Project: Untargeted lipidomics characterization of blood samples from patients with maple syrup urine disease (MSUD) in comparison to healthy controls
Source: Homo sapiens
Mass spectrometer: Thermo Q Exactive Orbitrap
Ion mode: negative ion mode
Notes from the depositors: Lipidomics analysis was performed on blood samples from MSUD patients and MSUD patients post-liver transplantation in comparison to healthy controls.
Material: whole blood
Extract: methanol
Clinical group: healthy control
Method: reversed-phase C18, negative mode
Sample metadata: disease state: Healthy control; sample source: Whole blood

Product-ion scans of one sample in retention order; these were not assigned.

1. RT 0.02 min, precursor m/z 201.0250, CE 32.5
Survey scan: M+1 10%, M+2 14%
59.0123 100
201.0247 19
157.0347 7
159.0137 3

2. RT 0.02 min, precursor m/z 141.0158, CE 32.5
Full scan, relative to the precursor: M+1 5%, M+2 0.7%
59.0123 100

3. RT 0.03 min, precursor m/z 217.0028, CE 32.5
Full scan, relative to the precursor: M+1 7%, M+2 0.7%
59.0123 100
174.9915 47
217.0031 29
132.9805 4
50.9928 3

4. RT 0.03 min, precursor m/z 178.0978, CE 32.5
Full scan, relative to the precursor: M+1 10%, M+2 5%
178.0977 100
120.0555 52
83.0235 10
106.0395 8
91.0284 7
65.0129 6
59.0122 6
119.0481 5
160.0872 5
79.0283 4
67.0968 3

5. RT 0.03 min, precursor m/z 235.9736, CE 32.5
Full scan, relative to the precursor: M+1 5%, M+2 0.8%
59.0123 100
191.9829 7
208.9494 5
91.0286 4
90.0821 3
67.9827 3

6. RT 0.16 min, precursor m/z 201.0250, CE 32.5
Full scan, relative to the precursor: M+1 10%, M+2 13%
59.0123 100
201.0244 21
157.0347 8
159.0143 2

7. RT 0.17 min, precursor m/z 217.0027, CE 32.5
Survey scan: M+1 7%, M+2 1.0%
59.0123 100
174.9916 37
217.0025 27
200.1508 3
63.8896 3
66.0819 2
73.9854 2

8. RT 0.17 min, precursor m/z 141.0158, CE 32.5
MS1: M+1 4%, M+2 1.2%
59.0123 100

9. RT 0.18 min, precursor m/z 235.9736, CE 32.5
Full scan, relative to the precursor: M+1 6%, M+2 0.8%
59.0123 100
191.9822 6
60.0156 3
178.0975 3
91.0289 3

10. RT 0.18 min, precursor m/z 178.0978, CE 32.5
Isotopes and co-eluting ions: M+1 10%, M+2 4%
178.0975 100
120.0552 56
83.0235 10
106.0395 10
65.0130 6
59.0124 5
92.0238 5
93.0441 4
96.0431 4
167.0984 4
91.0291 4

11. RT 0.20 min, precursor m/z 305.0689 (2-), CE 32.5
143.0449 100
128.0340 81
272.0888 37
74.0232 31
179.0450 29
254.0783 23
99.0549 23
210.0882 23
160.0065 19
253.0468 18
225.0512 17
86.0231 10
153.0661 9
58.0282 8
197.0562 8
146.0444 8
175.0172 7
97.0391 7

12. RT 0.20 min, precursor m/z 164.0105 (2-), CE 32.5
164.0105 100
200.9585 17
147.0440 12
174.9788 12
228.9902 9
254.9934 9
160.9758 5
244.0010 4
185.9715 4
216.9899 4
269.0085 4
203.0104 3
284.0326 3
228.0416 3
186.9784 3
169.9761 3
72.0077 3
212.9587 2

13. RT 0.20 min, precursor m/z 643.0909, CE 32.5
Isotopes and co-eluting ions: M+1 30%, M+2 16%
313.0531 100
643.0897 63
269.0628 48
267.0479 40
295.0428 23
351.0119 15
241.0669 14
329.0294 9
369.0123 8
625.0792 8
495.0906 7
311.0202 6
336.0363 5
285.0602 5
255.0463 4
509.0995 4
599.0978 4
301.0350 4

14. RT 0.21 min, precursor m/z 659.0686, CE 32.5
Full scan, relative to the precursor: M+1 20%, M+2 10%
659.0664 100
285.0406 60
366.9846 29
311.0201 22
352.0126 21
511.0677 21
652.2659 18
301.0367 18
283.0890 15

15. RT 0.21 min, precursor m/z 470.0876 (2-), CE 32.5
336.0369 100
94.9233 68
91.5680 55
393.9954 45
329.0299 40
351.0117 40
395.9932 39
92.9267 36
337.0335 36
306.0767 27
128.0338 25
409.9726 24
291.0837 21
143.0452 18
531.2039 15
352.0144 15
434.4846 15
854.9018 14

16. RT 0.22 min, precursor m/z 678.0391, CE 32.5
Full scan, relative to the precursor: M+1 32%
92.9266 100
351.0123 96
124.0060 89
330.0327 87
329.0307 69
311.0181 59
247.7207 59
494.5511 57
94.9242 55
328.0580 54
52.0704 44

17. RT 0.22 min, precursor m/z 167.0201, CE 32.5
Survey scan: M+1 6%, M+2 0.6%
167.0199 100
124.0138 51
96.0188 7
69.0078 3
92.9265 3
97.0027 2
142.0244 1

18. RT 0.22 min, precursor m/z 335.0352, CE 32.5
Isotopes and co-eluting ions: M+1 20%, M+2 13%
335.0349 100
289.0294 40
227.0520 34
209.0412 20
254.0132 16
188.0407 15
309.0556 15
140.0191 14
169.9936 8
198.0250 6
172.0090 6
182.0301 6
167.0206 5
281.0246 3
200.0407 3
158.0298 3
181.0100 2
226.0179 2

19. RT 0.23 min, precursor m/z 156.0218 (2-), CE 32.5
156.0218 100
74.0231 34
184.9808 30
59.0123 27
228.0239 16
159.0014 15
212.0645 15
63.9608 13
213.0128 12
213.0364 9
92.0489 8
196.9809 7
96.9683 7
239.0166 7
201.0122 7
96.9206 6
89.9795 6
256.0564 6

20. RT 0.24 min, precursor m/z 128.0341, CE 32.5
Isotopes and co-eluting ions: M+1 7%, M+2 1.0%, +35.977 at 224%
128.0339 100
82.0282 3
84.0439 1

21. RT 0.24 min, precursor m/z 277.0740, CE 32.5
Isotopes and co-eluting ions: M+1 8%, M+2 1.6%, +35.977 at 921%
277.0736 100
187.0410 76
157.0302 50
115.0193 40
217.0520 24
89.0229 21
96.9681 20
96.9207 10
71.0123 9
113.0232 7
59.0122 7
92.9265 4
94.9233 4
78.9573 3
85.0089 3
118.9683 2
199.0408 2
203.0814 2

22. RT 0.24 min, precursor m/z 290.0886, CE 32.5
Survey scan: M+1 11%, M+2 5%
128.0339 100
200.0558 44
87.0072 17
92.9266 13
94.9235 8
78.9575 6
170.0448 6
108.9004 6
142.8603 6
255.1144 5
224.1613 4
164.9240 4

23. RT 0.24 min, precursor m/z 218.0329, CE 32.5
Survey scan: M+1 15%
89.0228 100
136.0344 86
90.0265 68
78.9573 67
107.0489 66

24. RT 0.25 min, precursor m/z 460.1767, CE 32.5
92.9265 100
116.0702 66
198.0742 43
143.0448 42
94.9237 37
141.0153 33
128.0339 31
59.0122 26
108.9006 25
124.0062 25
130.0865 22
306.0768 20
116.9710 19
78.9574 17
254.0793 16
371.7374 15
68.9212 13
185.0585 13

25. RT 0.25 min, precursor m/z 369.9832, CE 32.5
78.9575 100
92.9265 56
369.9843 48
124.0063 47
130.0860 46
190.0412 40
174.0296 38
258.0049 32
116.0700 31
273.9843 19
54.0105 18
115.8783 17
120.0490 17
70.0086 17

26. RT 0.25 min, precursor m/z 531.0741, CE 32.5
351.0109 100
335.0345 24
94.9236 24
171.0267 20
92.9265 17
89.0228 15
433.0127 15
269.9907 10
116.9712 10
141.0158 9
227.0514 8
118.9683 7
59.0124 7
209.0408 6
78.9575 6
96.9207 6
243.0317 6
291.3133 6

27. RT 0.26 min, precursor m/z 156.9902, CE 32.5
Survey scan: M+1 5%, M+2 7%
59.0123 100

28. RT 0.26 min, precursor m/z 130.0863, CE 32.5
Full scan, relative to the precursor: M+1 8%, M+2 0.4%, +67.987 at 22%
130.0859 100
88.0389 4
84.0803 1

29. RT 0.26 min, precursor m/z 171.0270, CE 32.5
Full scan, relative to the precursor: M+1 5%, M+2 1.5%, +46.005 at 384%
89.0229 100
96.9681 4
78.9575 2

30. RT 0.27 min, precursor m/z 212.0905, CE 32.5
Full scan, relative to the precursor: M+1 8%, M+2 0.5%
130.0860 100
88.0389 9
114.0546 5
59.0123 3
130.0604 2
212.0905 2

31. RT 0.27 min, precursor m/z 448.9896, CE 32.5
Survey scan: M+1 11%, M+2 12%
351.0109 100
89.0229 33
171.0267 20
366.9861 14
269.9902 10
141.0155 9
59.0123 7
267.9758 6
305.0058 6
227.0513 5
116.9707 5
381.3477 5
130.0867 5
310.1804 4
332.9294 4
309.1987 4

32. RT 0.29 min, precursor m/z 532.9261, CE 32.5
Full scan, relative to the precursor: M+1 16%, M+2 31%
141.0156 100
59.0123 64
156.9897 20
116.9711 6
238.9099 3

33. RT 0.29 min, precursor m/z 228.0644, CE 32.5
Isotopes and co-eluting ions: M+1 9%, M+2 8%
130.0860 100
88.0389 11
59.0122 3
130.0603 2

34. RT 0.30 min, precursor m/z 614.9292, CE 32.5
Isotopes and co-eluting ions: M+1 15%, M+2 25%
141.0157 100
59.0123 33
223.0197 8
156.9898 6
222.9363 3

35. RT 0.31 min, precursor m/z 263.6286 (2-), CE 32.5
74.0232 100
263.6283 97
59.0123 54
96.9585 32
141.0159 29
453.2334 28
454.2343 9
145.0609 6
188.9733 6
371.2271 5
204.2329 5
266.1940 5
187.8793 5
91.5679 4
73.7616 4
226.5668 4
84.6867 4

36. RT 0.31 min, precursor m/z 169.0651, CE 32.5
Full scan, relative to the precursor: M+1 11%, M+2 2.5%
169.0649 100
96.9681 23
78.9574 9
87.0073 4
71.0120 2
125.0959 2
70.9322 1
54.9155 1

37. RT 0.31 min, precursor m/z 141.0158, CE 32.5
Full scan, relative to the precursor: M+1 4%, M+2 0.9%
59.0123 100

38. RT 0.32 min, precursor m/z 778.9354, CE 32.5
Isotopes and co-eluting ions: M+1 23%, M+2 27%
141.0156 100
59.0122 21
223.0194 16
305.0232 8
222.9378 5
277.2083 4
339.2816 3

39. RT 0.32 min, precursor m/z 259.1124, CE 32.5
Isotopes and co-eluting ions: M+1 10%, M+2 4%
181.1337 100
225.1239 81
74.0232 70
213.1238 56
111.0550 13
96.9682 12
59.0122 9
124.1117 9
112.1117 7
259.1121 6
169.1335 4
78.9575 4
153.1378 3
154.0180 3
140.1071 3
236.0386 3
195.1850 2

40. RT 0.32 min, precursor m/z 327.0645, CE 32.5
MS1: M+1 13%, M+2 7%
158.0362 100
170.0727 86
169.0648 34
185.0963 25
173.0598 13
59.0122 12
202.0625 10
175.0752 10
171.1012 6
131.0811 4
291.1955 3
199.0767 3
126.9372 3
194.1512 3
177.1239 2
57.0637 2

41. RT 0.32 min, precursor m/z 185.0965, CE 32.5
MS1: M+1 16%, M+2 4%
169.0649 100
158.0362 68
170.0728 40
59.0122 5
103.0385 4
87.0072 4
167.1063 2

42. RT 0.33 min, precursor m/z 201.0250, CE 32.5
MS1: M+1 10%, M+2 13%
59.0123 100
201.0246 20
157.0348 7
159.0137 4
118.9681 4
78.9573 4

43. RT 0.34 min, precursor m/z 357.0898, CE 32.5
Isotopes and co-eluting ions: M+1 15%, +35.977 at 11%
59.0122 100
225.1247 88
181.1336 50
259.1131 25
172.0791 20
213.1231 18
55.0667 15

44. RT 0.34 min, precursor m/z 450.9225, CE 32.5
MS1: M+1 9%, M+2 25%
59.0123 100
156.9897 69
116.9711 7

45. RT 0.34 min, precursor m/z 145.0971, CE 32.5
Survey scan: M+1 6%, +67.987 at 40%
145.0970 100
127.0499 13
128.0339 7
99.0799 6
118.0396 6
59.0122 5
109.0392 4
84.0437 3
101.0703 2
102.0546 2
58.0279 2
74.0230 2
110.9276 1

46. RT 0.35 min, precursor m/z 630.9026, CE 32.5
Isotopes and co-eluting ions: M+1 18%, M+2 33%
141.0156 100
59.0122 53
156.9896 35
238.9106 8
116.9711 6
238.9931 6
596.1662 2
525.6041 2
490.8044 2

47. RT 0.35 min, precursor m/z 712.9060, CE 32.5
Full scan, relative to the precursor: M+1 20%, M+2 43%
141.0157 100
59.0123 27
156.9895 14
223.0195 9
222.9362 7
320.9119 4
238.9934 4
397.9534 3
458.3416 3
372.1118 3
238.2286 3
530.1927 3
118.0108 3

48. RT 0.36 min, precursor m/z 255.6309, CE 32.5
59.0123 100
156.9897 13
74.0232 11
60.0156 4
96.9584 4

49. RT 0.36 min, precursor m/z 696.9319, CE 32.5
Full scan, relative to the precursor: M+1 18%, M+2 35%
141.0156 100
59.0122 22
223.0199 11
484.4170 4
227.2787 3
229.9555 3
149.1742 3
55.9017 2

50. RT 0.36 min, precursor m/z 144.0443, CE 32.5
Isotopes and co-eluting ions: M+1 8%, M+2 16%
144.0443 100
85.0282 2
58.0283 1
61.9866 1
59.0122 1
60.0157 1
76.1089 1
50.9887 1

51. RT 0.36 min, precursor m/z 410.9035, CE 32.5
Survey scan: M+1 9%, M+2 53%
116.9711 100
59.0123 41
132.9451 20
141.0159 16
264.7678 6
97.9390 6
213.0845 6
160.1564 6
97.0617 6

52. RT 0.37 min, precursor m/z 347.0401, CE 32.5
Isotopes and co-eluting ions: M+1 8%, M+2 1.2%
78.9575 100
96.9681 47
347.0389 24
135.0298 16
257.0091 6
150.9790 5
211.0001 5
298.9886 4
96.8914 3

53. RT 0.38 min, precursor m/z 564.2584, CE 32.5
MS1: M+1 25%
564.2570 100
78.9574 74
214.0479 72
196.0374 71
155.0691 59
97.0277 51
198.9396 48
58.9828 39

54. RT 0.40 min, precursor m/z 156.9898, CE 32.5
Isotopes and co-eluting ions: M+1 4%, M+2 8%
59.0122 100

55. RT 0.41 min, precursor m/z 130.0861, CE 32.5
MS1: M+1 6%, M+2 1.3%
130.0860 100
88.0387 2
65.0129 1
57.0330 1
59.0124 1

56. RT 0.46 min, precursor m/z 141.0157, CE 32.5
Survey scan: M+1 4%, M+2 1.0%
59.0123 100

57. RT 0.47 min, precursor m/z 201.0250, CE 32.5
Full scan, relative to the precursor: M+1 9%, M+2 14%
59.0123 100
201.0248 24
157.0347 7
159.0136 3

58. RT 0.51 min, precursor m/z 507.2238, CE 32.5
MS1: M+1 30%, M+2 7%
287.2016 100
507.2258 32
331.1915 29
113.0229 25
75.0071 12
59.0122 9
87.0069 8
99.0069 8
175.0241 7
97.0283 7
102.9789 6
71.0121 6
389.0125 6
88.0599 6
353.8835 5

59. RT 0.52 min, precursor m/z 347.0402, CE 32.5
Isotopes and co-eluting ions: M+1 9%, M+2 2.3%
78.9575 100
96.9680 34
347.0385 21
135.0300 15
211.0007 14
338.0181 5
151.1513 5
105.9896 4

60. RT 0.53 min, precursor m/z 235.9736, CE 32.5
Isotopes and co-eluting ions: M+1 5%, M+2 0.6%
59.0123 100
191.9821 8
211.5706 4
91.5641 3
109.5510 3
79.9375 3
120.3424 3
104.2224 3
118.1971 3
111.5785 3

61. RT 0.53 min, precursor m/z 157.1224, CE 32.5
59.0123 100
157.1222 14

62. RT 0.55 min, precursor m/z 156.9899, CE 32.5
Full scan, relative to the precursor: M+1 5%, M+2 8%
59.0123 100

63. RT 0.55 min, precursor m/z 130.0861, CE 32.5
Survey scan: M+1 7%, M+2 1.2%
130.0860 100
88.0389 1
65.0128 1
103.0292 1

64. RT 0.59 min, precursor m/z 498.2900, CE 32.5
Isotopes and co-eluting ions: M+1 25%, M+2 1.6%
498.2890 100
292.8582 6
218.2532 6
217.9281 5

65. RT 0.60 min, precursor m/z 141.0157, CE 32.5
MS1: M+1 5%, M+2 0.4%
59.0123 100

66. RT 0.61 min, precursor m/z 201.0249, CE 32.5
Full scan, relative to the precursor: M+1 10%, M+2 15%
59.0123 100
201.0247 23
157.0345 8
159.0137 3

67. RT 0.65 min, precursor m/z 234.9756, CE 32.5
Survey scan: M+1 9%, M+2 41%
59.0123 100
207.9519 6
91.5650 4
86.3527 3
117.2403 3
150.6568 3
65.2468 3
95.8249 2
53.9370 2
58.3510 2

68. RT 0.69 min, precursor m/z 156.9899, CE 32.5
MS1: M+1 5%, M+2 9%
59.0123 100
130.0397 3

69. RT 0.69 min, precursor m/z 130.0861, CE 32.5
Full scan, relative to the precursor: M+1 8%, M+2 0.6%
130.0860 100
65.0128 2
103.0288 1
88.0390 1

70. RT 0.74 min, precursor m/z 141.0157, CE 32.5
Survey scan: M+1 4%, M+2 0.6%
59.0122 100

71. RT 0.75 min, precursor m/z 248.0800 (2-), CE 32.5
248.0796 100
184.0008 56
184.5037 14
91.5686 4
128.3139 4
328.7238 4
330.1811 4
110.8884 4
149.4858 4
115.7634 4
68.8491 4
200.5000 4
50.2041 4
50.1615 3
56.5550 3
74.5135 3
75.3587 3
50.1327 3

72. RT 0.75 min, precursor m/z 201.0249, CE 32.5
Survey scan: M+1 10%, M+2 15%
59.0122 100
201.0248 19
157.0345 10
159.0137 3

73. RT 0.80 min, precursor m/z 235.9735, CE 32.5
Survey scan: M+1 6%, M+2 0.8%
59.0122 100
191.9830 7
208.9494 4
91.0285 3
60.0156 2

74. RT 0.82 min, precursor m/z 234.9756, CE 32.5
59.0123 100
207.9515 6
208.8912 3
171.8773 3
